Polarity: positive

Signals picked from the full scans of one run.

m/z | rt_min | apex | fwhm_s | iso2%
629.086 | 5.31 | 1.0e1 | 4 | -
898.105 | 5.31 | 6.3e0 | 3 | -
829.173 | 5.32 | 3.4e1 | 5 | -
541.115 | 5.32 | 1.0e1 | 4 | -
522.241 | 5.33 | 4.4e1 | 5 | -
159.967 | 5.33 | 1.1e1 | 6 | -
955.239 | 5.34 | 2.9e1 | 4 | -
171.992 | 5.34 | 1.2e1 | 6 | -
186.962 | 5.34 | 3.3e1 | 3 | -
115.968 | 5.35 | 1.5e1 | 6 | -
351.070 | 5.36 | 1.6e1 | 3 | -
156.967 | 5.38 | 8.7e0 | 8 | -
112.015 | 5.39 | 2.1e1 | 6 | -
186.957 | 5.40 | 3.9e1 | 22 | -
520.229 | 5.40 | 3.2e1 | 5 | -
145.929 | 5.40 | 1.5e1 | 5 | -
110.020 | 5.41 | 1.8e1 | 4 | -
775.200 | 5.44 | 2.1e1 | 3 | -
100.008 | 5.46 | 6.7e0 | 6 | -
111.986 | 5.47 | 2.1e1 | 3 | -
199.986 | 5.48 | 6.1e0 | 4 | -
659.185 | 5.49 | 3.6e1 | 3 | -
158.003 | 5.49 | 2.9e1 | 22 | -
102.094 | 5.49 | 6.1e0 | 7 | -
102.091 | 5.50 | 5.9e0 | 6 | -
110.017 | 5.51 | 2.1e1 | 12 | -
771.209 | 5.52 | 1.9e1 | 6 | -
130.010 | 5.52 | 1.7e1 | 14 | -
169.981 | 5.53 | 1.5e1 | 6 | -
102.010 | 5.53 | 1.2e1 | 4 | -
144.979 | 5.53 | 7.1e0 | 7 | -
759.210 | 5.54 | 4.3e1 | 4 | -
331.075 | 5.54 | 4.2e1 | 3 | -
514.141 | 5.54 | 2.7e1 | 3 | -
111.517 | 5.54 | 6.1e0 | 4 | -
177.056 | 5.55 | 1.6e1 | 5 | -
680.198 | 5.55 | 8.1e0 | 4 | -
801.209 | 5.56 | 3.8e1 | 5 | -
141.958 | 5.57 | 4.3e1 | 8 | -
154.995 | 5.57 | 1.3e1 | 6 | -
156.970 | 5.57 | 1.2e1 | 7 | -
111.983 | 5.58 | 2.5e1 | 6 | -
158.006 | 5.58 | 2.5e1 | 4 | -
317.247 | 5.58 | 1.6e1 | 3 | -
102.015 | 5.62 | 2.1e1 | 10 | -
100.507 | 5.63 | 1.6e1 | 12 | -
117.959 | 5.63 | 1.0e1 | 3 | -
145.927 | 5.64 | 1.5e1 | 3 | -
141.959 | 5.65 | 3.7e1 | 5 | -
111.985 | 5.66 | 2.1e1 | 2 | -
236.943 | 5.67 | 9.1e0 | 5 | -
143.955 | 5.67 | 5.8e0 | 7 | -
115.963 | 5.67 | 1.9e1 | 7 | -
128.949 | 5.68 | 5.1e1 | 3 | -
154.993 | 5.68 | 1.5e1 | 6 | -
154.987 | 5.71 | 2.0e1 | 6 | -
568.176 | 5.71 | 1.6e1 | 3 | -
159.962 | 5.71 | 1.2e1 | 4 | -
110.019 | 5.72 | 2.6e1 | 14 | -
171.987 | 5.72 | 1.5e1 | 4 | -
110.014 | 5.72 | 1.3e1 | 3 | -
142.960 | 5.72 | 9.1e0 | 2 | -
111.982 | 5.73 | 2.2e1 | 4 | -
579.130 | 5.74 | 1.7e1 | 3 | -
115.969 | 5.74 | 1.4e1 | 4 | -
143.962 | 5.74 | 1.2e1 | 5 | -
117.933 | 5.74 | 1.0e1 | 7 | -
769.182 | 5.74 | 8.1e0 | 3 | -
494.126 | 5.75 | 8.1e0 | 3 | -
195.922 | 5.77 | 7.0e0 | 3 | -
111.986 | 5.78 | 2.7e1 | 3 | -
169.982 | 5.78 | 1.6e1 | 6 | -
112.958 | 5.78 | 1.6e1 | 21 | -
156.967 | 5.79 | 1.0e1 | 4 | -
236.937 | 5.79 | 6.1e0 | 5 | -
186.960 | 5.81 | 4.5e1 | 4 | -
182.976 | 5.81 | 1.6e1 | 5 | -
139.024 | 5.81 | 8.1e0 | 5 | -
579.128 | 5.82 | 3.4e1 | 4 | -
112.015 | 5.82 | 2.7e1 | 32 | -
139.980 | 5.82 | 1.1e1 | 7 | -
158.001 | 5.83 | 3.0e1 | 16 | -
130.006 | 5.83 | 1.7e1 | 6 | -
100.008 | 5.83 | 6.6e0 | 8 | -
159.963 | 5.85 | 1.9e1 | 6 | -
139.986 | 5.85 | 1.6e1 | 7 | -
102.009 | 5.85 | 1.1e1 | 6 | -
111.519 | 5.86 | 8.1e0 | 7 | -
111.981 | 5.89 | 2.6e1 | 7 | -
117.959 | 5.89 | 1.0e1 | 5 | -
137.986 | 5.89 | 7.1e0 | 5 | -
236.941 | 5.90 | 1.4e1 | 3 | -
1209.639 | 5.91 | 1.5e1 | 4 | -
130.009 | 5.91 | 1.4e1 | 5 | -
233.981 | 5.92 | 1.1e1 | 4 | -
115.965 | 5.93 | 2.6e1 | 23 | -
159.969 | 5.93 | 1.1e1 | 5 | -
111.519 | 5.94 | 8.1e0 | 7 | -
154.995 | 5.94 | 2.1e1 | 5 | -
139.989 | 5.96 | 1.3e1 | 6 | -
1027.315 | 5.97 | 8.7e0 | 5 | -
159.962 | 5.98 | 1.5e1 | 4 | -
131.972 | 5.99 | 9.1e0 | 3 | -
493.145 | 5.99 | 6.1e0 | 3 | -
141.959 | 6.00 | 5.1e1 | 4 | -
111.984 | 6.03 | 2.7e1 | 3 | -
154.991 | 6.03 | 1.5e1 | 6 | -
112.017 | 6.04 | 2.6e1 | 4 | -
1023.531 | 6.04 | 6.1e0 | 4 | -
159.966 | 6.05 | 1.8e1 | 4 | -
983.007 | 6.05 | 1.0e1 | 5 | -
158.002 | 6.06 | 3.3e1 | 23 | -
631.151 | 6.06 | 1.3e1 | 3 | -
1127.046 | 6.07 | 8.7e0 | 5 | -
116.966 | 6.07 | 6.1e0 | 5 | -
775.221 | 6.08 | 2.1e1 | 2 | -
171.993 | 6.08 | 2.0e1 | 6 | -
102.015 | 6.09 | 1.7e1 | 7 | -
169.983 | 6.09 | 1.3e1 | 4 | -
659.194 | 6.10 | 3.9e1 | 5 | -
110.018 | 6.10 | 1.8e1 | 11 | -
143.039 | 6.10 | 1.0e1 | 6 | -
527.147 | 6.11 | 1.5e1 | 4 | -
186.956 | 6.11 | 4.3e1 | 4 | -
671.191 | 6.11 | 1.9e1 | 3 | -
117.957 | 6.11 | 8.9e0 | 4 | -
130.009 | 6.15 | 1.4e1 | 11 | -
817.215 | 6.16 | 6.1e0 | 3 | -
100.009 | 6.17 | 6.1e0 | 3 | -
171.986 | 6.18 | 1.6e1 | 5 | -
112.962 | 6.18 | 1.4e1 | 3 | -
143.036 | 6.18 | 6.1e0 | 6 | -
110.018 | 6.20 | 2.2e1 | 22 | -
156.968 | 6.20 | 1.8e1 | 2 | -
143.963 | 6.20 | 8.1e0 | 4 | -
184.985 | 6.20 | 8.0e0 | 6 | -
114.969 | 6.22 | 1.5e1 | 3 | -
139.983 | 6.22 | 1.6e1 | 7 | -
113.015 | 6.22 | 8.1e0 | 4 | -
171.997 | 6.24 | 1.6e1 | 4 | -
112.959 | 6.24 | 1.6e1 | 8 | -
143.034 | 6.25 | 7.1e0 | 2 | -
186.956 | 6.26 | 5.0e1 | 22 | -
142.963 | 6.26 | 1.1e1 | 3 | -
130.008 | 6.27 | 1.2e1 | 10 | -
102.014 | 6.27 | 1.8e1 | 13 | -
227.028 | 6.27 | 1.4e1 | 4 | -
186.958 | 6.29 | 4.1e1 | 5 | -
114.975 | 6.30 | 1.2e1 | 4 | -
689.194 | 6.31 | 3.7e1 | 3 | -
158.005 | 6.32 | 2.8e1 | 5 | -
156.967 | 6.32 | 1.4e1 | 5 | -
301.254 | 6.33 | 4.4e1 | 3 | -
463.299 | 6.33 | 1.3e1 | 3 | -
111.518 | 6.34 | 6.1e0 | 3 | -
169.977 | 6.36 | 1.7e1 | 6 | -
810.267 | 6.40 | 4.1e1 | 4 | -
145.929 | 6.40 | 1.3e1 | 5 | -
142.963 | 6.40 | 8.1e0 | 4 | -
802.223 | 6.41 | 4.6e1 | 5 | -
832.142 | 6.41 | 3.9e1 | 5 | -
1579.422 | 6.41 | 1.6e1 | 2 | -
805.200 | 6.41 | 7.1e0 | 3 | -
177.053 | 6.42 | 4.2e1 | 4 | -
778.221 | 6.42 | 4.2e1 | 3 | -
112.960 | 6.44 | 1.4e1 | 15 | -
115.967 | 6.45 | 2.2e1 | 7 | -
130.008 | 6.45 | 1.7e1 | 4 | -
111.517 | 6.45 | 9.1e0 | 5 | -
176.967 | 6.46 | 8.1e0 | 4 | -
275.893 | 6.47 | 7.1e0 | 4 | -
156.967 | 6.48 | 1.3e1 | 4 | -
236.938 | 6.48 | 1.0e1 | 8 | -
117.955 | 6.49 | 6.1e0 | 5 | -
165.983 | 6.49 | 6.1e0 | 5 | -
158.006 | 6.49 | 3.0e1 | 4 | -
419.094 | 6.49 | 2.7e1 | 3 | -
102.092 | 6.49 | 7.1e0 | 8 | -
744.223 | 6.49 | 6.1e0 | 4 | -
171.990 | 6.50 | 1.4e1 | 6 | -
275.893 | 6.50 | 7.1e0 | 4 | -
182.988 | 6.52 | 1.1e1 | 4 | -
112.016 | 6.53 | 3.0e1 | 17 | -
112.954 | 6.53 | 1.0e1 | 4 | -
241.884 | 6.54 | 1.4e1 | 5 | -
111.519 | 6.56 | 1.2e1 | 2 | -
158.003 | 6.57 | 3.1e1 | 13 | -
110.019 | 6.57 | 2.4e1 | 12 | -
114.971 | 6.57 | 1.2e1 | 10 | -
111.982 | 6.59 | 2.3e1 | 10 | -
100.507 | 6.59 | 1.7e1 | 12 | -
182.961 | 6.61 | 1.5e1 | 4 | -
112.019 | 6.63 | 2.8e1 | 4 | -
145.927 | 6.64 | 1.7e1 | 3 | -
102.094 | 6.65 | 7.1e0 | 4 | -
236.940 | 6.66 | 9.1e0 | 4 | -
117.956 | 6.66 | 7.1e0 | 4 | -
171.995 | 6.66 | 1.6e1 | 3 | -
212.171 | 6.67 | 8.1e0 | 2 | -
208.948 | 6.67 | 7.1e0 | 3 | -
